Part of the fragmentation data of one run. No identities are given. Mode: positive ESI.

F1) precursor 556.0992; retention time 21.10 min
556.1030 79
383.0505 29
353.0699 31
352.0756 90
351.0750 221
350.0720 999
349.0647 660
326.0685 32
325.0655 108
308.0583 48
307.0547 165
210.0396 40
208.0436 136
204.0461 32
199.0878 30
190.0341 37
120.0444 25
86.0961 25

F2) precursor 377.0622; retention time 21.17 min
377.0632 999
375.2809 21
363.0811 38
341.0857 12
335.0861 8
321.0697 51
313.2053 13
307.0544 13
307.0197 10
290.0115 8
289.0101 74
261.0067 30
260.0115 18
259.0097 105
225.0453 9
224.0407 38
220.0434 25
202.0313 12

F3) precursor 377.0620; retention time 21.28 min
377.0630 999
349.2646 5
341.0851 9
321.0694 8
313.2059 13
307.0194 6
290.0127 8
289.0099 67
261.0064 24
260.0123 11
259.0096 106
224.0408 42
223.0336 7
190.0339 6
95.0855 6

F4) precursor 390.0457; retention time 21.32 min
390.0457 999
373.0671 139
372.0801 303
372.0349 136
363.0813 152
361.2778 290
343.1318 265
325.0658 243
319.0912 152
223.0515 172
218.0642 180
213.0663 135
190.0329 303
182.0843 200
178.0332 276
120.0428 213
85.1004 144
71.0853 148

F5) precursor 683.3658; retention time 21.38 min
683.3614 199
681.4144 620
651.8696 167
651.3645 167
347.1277 175
340.1088 150
328.1501 178
326.0904 197
326.0677 327
325.0652 999
324.0331 169
312.2940 205
307.0533 462
280.2256 289
223.0627 154
177.1124 160
133.0872 419
85.1001 208

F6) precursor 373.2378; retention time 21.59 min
373.2391 258
358.1557 36
316.1091 31
307.0547 39
301.0978 30
289.0980 42
239.1184 42
207.0472 40
206.0538 73
205.0508 999
204.0430 291
155.0682 52
98.0342 36

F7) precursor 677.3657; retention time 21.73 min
677.3694 934
646.8707 82
646.3707 148
645.8696 529
645.3694 999
595.8385 85
556.2656 66
543.0674 69
426.2334 160
375.2397 67
374.2383 152
373.2386 292
339.0768 73
329.2142 103
307.0519 102
283.2462 74
282.2429 149
190.0533 115

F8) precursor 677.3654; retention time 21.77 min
677.3664 305
669.3519 86
646.3704 254
645.8690 284
645.3699 254
636.3643 107
426.2319 234
374.2390 307
373.2385 999
348.0496 77
347.0482 91
329.2133 544
325.0660 104
312.2906 80
307.2287 84
282.2432 163
264.2324 108
190.0551 75

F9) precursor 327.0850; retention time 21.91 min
311.0674 22
310.0727 91
309.0694 415
292.0429 26
281.0749 39
248.0531 23
192.0282 117
191.0354 335
190.1911 41
190.1125 20
190.0326 999
163.0212 26
156.0443 21
120.0444 62
70.9947 91

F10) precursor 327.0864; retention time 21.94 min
311.0673 39
310.0725 161
309.0693 721
292.0430 31
283.0901 77
192.0281 132
191.0352 372
190.1907 48
190.1125 27
190.0327 999
120.0443 21

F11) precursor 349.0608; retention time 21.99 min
349.0651 999
340.0506 142
339.0481 370
332.0567 251
331.0901 226
331.0541 924
323.0701 216
321.0370 107
309.0701 103
303.0592 466
289.1524 160
224.0203 138
222.0035 177
212.0525 105
191.0368 126
190.0323 470
178.0325 114
70.0651 100

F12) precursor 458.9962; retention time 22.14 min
398.0204 46
397.0171 147
391.1479 76
387.1034 114
379.0060 136
371.0385 43
337.0496 119
326.0356 53
325.0648 49
325.0368 182
324.0329 999
308.0578 52
307.0544 230
296.0382 66
224.0213 41
206.0283 45
190.0312 41
178.0318 53

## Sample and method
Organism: Pseudomonas protegens
MS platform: maXis
Preparation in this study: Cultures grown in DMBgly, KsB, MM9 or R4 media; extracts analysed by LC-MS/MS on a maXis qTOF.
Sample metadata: strain: Pf5; medium: DMBgly
Data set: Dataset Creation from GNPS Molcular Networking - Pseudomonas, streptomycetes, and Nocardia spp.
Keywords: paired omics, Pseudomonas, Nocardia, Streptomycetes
